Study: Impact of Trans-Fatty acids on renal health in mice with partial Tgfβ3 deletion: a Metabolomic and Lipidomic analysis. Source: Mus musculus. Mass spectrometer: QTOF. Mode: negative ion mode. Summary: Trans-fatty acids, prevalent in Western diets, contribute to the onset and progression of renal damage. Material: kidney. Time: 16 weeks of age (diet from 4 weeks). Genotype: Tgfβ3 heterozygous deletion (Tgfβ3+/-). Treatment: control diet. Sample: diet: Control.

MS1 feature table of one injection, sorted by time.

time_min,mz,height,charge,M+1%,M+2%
0.22,256.934,1.2e3,-,-,-
0.26,239.905,1.6e3,-,-,-
0.32,255.943,1.0e3,-,-,-
0.49,221.970,1.1e3,-,-,-
0.61,208.918,1.0e3,-,-,-
0.62,218.869,3.2e3,-,-,-
0.62,174.878,2.9e3,-,-,-
0.62,288.937,2.9e3,-,-,-
0.62,453.788,2.6e3,-,-,-
0.62,263.867,2.6e3,-,-,-
0.62,408.790,2.5e3,-,-,-
0.62,100.953,2.5e3,-,-,-
0.62,306.909,2.3e3,-,-,-
0.62,130.889,1.9e3,-,-,-
0.62,176.950,1.8e3,-,-,-
0.62,221.972,1.3e3,-,-,-
0.62,171.876,1.1e3,-,-,-
0.62,215.866,1.1e3,-,-,-
0.62,466.822,1.1e3,-,-,-
0.64,144.943,2.6e3,-,-,-
0.64,70.999,1.7e3,-,-,-
0.64,305.861,1.7e3,-,-,-
0.64,275.906,1.6e3,-,-,-
0.64,444.021,1.1e3,-,-,-
0.64,57.962,1.1e3,-,-,-
0.64,456.008,9.8e2,-,-,-
0.66,242.944,2.3e3,-,-,-
0.66,104.929,2.0e3,-,-,-
0.66,188.934,2.0e3,-,-,-
0.66,294.954,1.9e3,-,-,-
0.66,420.841,1.6e3,-,-,-
0.66,297.901,1.5e3,-,-,-
0.69,131.083,3.3e3,-,-,-
0.71,378.083,3.0e3,-,-,-
0.71,93.046,2.9e3,-,-,-
0.71,126.936,2.8e3,-,-,-
0.71,321.130,2.0e3,-,-,-
0.71,301.065,2.0e3,-,-,-
0.71,394.054,1.6e3,-,-,-
0.71,190.010,1.3e3,-,-,-
0.71,387.117,1.2e3,-,-,-
0.71,144.067,1.1e3,-,-,-
0.72,59.015,3.3e3,-,-,-
0.72,204.004,3.2e3,-,-,-
0.72,95.934,3.1e3,-,-,-
0.72,99.009,3.0e3,-,-,-
0.72,281.036,2.6e3,-,-,-
0.72,101.025,2.5e3,-,-,-
0.72,175.025,2.3e3,-,-,-
0.72,237.940,2.1e3,-,-,-
0.72,129.019,2.1e3,-,-,-
0.72,116.036,2.1e3,-,-,-
0.72,71.014,1.9e3,-,-,-
0.72,190.944,1.8e3,-,-,-
0.72,126.904,1.6e3,-,-,-
0.72,269.941,1.5e3,-,-,-
0.72,140.034,1.4e3,-,-,-
0.72,117.019,1.4e3,-,-,-
0.72,300.040,1.2e3,-,-,-
0.72,189.988,1.1e3,-,-,-
0.74,466.124,3.4e3,-,-,-
0.74,133.014,3.0e3,-,-,-
0.74,418.001,2.8e3,-,-,-
0.74,250.994,2.7e3,-,-,-
0.74,507.069,2.4e3,-,-,-
0.74,94.981,2.4e3,-,-,-
0.74,110.900,2.0e3,-,-,-
0.74,485.087,2.0e3,-,-,-
0.74,539.139,1.9e3,-,-,-
0.74,96.922,1.9e3,-,-,-
0.74,208.985,1.7e3,-,-,-
0.74,253.051,1.6e3,-,-,-
0.74,377.019,1.6e3,-,-,-
0.74,294.041,1.6e3,-,-,-
0.74,249.880,1.6e3,-,-,-
0.74,79.958,1.5e3,-,-,-
0.74,279.090,1.0e3,-,-,-
0.76,108.902,3.0e3,-,-,-
0.76,403.149,2.8e3,-,-,-
0.76,332.018,2.7e3,-,-,-
0.76,436.008,2.3e3,-,-,-
0.76,205.840,2.1e3,-,-,-
0.76,277.073,2.1e3,-,-,-
0.76,147.030,1.9e3,-,-,-
0.76,207.837,1.9e3,-,-,-
0.76,212.003,1.5e3,-,-,-
0.76,324.094,1.5e3,-,-,-
0.76,560.150,1.4e3,-,-,-
0.76,347.993,1.4e3,-,-,-
0.76,455.045,1.4e3,-,-,-
0.76,524.176,1.4e3,-,-,-
0.76,332.993,1.3e3,-,-,-
0.76,376.067,1.1e3,-,-,-
0.76,617.175,1.0e3,-,-,-
0.76,372.108,1.0e3,-,-,-
0.77,650.139,3.1e3,-,-,-
0.77,290.874,3.0e3,-,-,-
0.77,168.872,2.9e3,-,-,-
0.77,275.846,2.9e3,-,-,-
0.77,549.175,2.8e3,-,-,-
0.77,309.888,2.6e3,-,-,-
0.77,170.869,2.6e3,-,-,-
0.77,181.838,2.4e3,-,-,-
0.77,199.039,2.1e3,-,-,-
0.77,144.872,2.0e3,-,-,-
0.77,471.153,2.0e3,-,-,-
0.77,242.981,1.8e3,-,-,-
0.77,223.848,1.7e3,-,-,-
0.77,311.884,1.6e3,-,-,-
0.77,385.138,1.5e3,-,-,-
0.77,236.021,1.5e3,-,-,-
0.77,217.885,1.5e3,-,-,-
0.77,148.981,1.4e3,-,-,-
0.77,202.878,1.3e3,-,-,-
0.77,397.904,1.3e3,-,-,-
0.77,202.860,1.2e3,-,-,-
0.77,261.135,1.2e3,-,-,-
0.77,399.902,1.2e3,-,-,-
0.77,450.138,1.1e3,-,-,-
0.79,273.911,3.3e3,-,-,-
0.79,231.879,3.2e3,-,-,-
0.79,114.025,3.2e3,-,-,-
0.79,166.866,2.3e3,-,-,-
0.79,148.907,1.9e3,-,-,-
0.79,362.935,1.9e3,-,-,-
0.79,389.124,1.8e3,-,-,-
0.79,344.113,1.8e3,-,-,-
0.79,217.931,1.8e3,-,-,-
0.79,217.053,1.7e3,-,-,-
0.79,512.268,1.5e3,-,-,-
0.79,271.835,1.5e3,-,-,-
0.79,274.918,1.4e3,-,-,-
0.79,570.174,1.2e3,-,-,-
0.79,169.873,1.0e3,-,-,-
0.79,385.050,1.0e3,-,-,-
0.79,219.929,9.8e2,-,-,-
0.79,193.857,9.8e2,-,-,-
0.81,187.098,3.4e3,-,-,-
0.81,289.906,2.6e3,-,-,-
0.81,794.949,1.9e3,-,-,-
0.81,231.968,1.8e3,-,-,-
0.81,203.034,1.8e3,-,-,-
0.81,203.014,1.7e3,-,-,-
0.81,1010.026,1.5e3,-,-,-
0.81,338.109,1.4e3,-,-,-
0.81,150.907,1.3e3,-,-,-
0.81,120.898,1.3e3,-,-,-
0.81,125.097,1.3e3,-,-,-
0.81,144.045,9.7e2,-,-,-
0.81,107.907,9.6e2,-,-,-
0.82,118.899,3.2e3,-,-,-
0.82,144.959,3.0e3,-,-,-
0.82,90.905,3.0e3,-,-,-
0.82,201.039,2.6e3,-,-,-
0.82,171.102,2.5e3,-,-,-
0.82,124.874,1.7e3,-,-,-
0.82,421.187,1.7e3,-,-,-
0.82,106.899,1.7e3,-,-,-
0.82,498.289,1.6e3,-,-,-
0.82,559.204,1.5e3,-,-,-
0.82,176.907,1.4e3,-,-,-
0.82,437.946,1.3e3,-,-,-
0.82,133.904,1.3e3,-,-,-
0.82,389.964,1.1e3,-,-,-
0.82,244.026,1.1e3,-,-,-
0.82,225.054,1.0e3,-,-,-
0.82,137.024,9.8e2,-,-,-
0.82,136.863,9.7e2,-,-,-
0.84,382.001,3.4e3,-,-,-
0.84,132.867,2.9e3,-,-,-
0.84,313.118,2.5e3,-,-,-
0.84,157.011,2.2e3,-,-,-
0.84,130.992,2.0e3,-,-,-
0.84,126.936,1.9e3,-,-,-
0.84,188.949,1.9e3,-,-,-
0.84,213.015,1.5e3,-,-,-
0.84,236.096,1.5e3,-,-,-
0.84,182.059,1.5e3,-,-,-
0.84,353.049,1.5e3,-,-,-
0.84,128.933,1.5e3,-,-,-
0.84,204.991,1.4e3,-,-,-
0.84,68.996,1.3e3,-,-,-
0.84,341.025,1.3e3,-,-,-
0.84,456.020,1.2e3,-,-,-
0.84,269.131,9.9e2,-,-,-
0.84,172.983,9.4e2,-,-,-
0.86,211.001,3.2e3,-,-,-
0.86,176.980,3.0e3,-,-,-
0.86,134.865,2.6e3,-,-,-
0.86,150.981,2.1e3,-,-,-
0.86,342.004,1.5e3,-,-,-
0.86,256.934,1.5e3,-,-,-
0.86,227.072,1.2e3,-,-,-
0.86,92.902,1.1e3,-,-,-
0.86,165.979,9.8e2,-,-,-
0.86,371.957,9.8e2,-,-,-
0.86,509.197,9.6e2,-,-,-
0.87,299.084,3.1e3,-,-,-
0.87,152.979,2.6e3,-,-,-
0.87,197.061,2.5e3,-,-,-
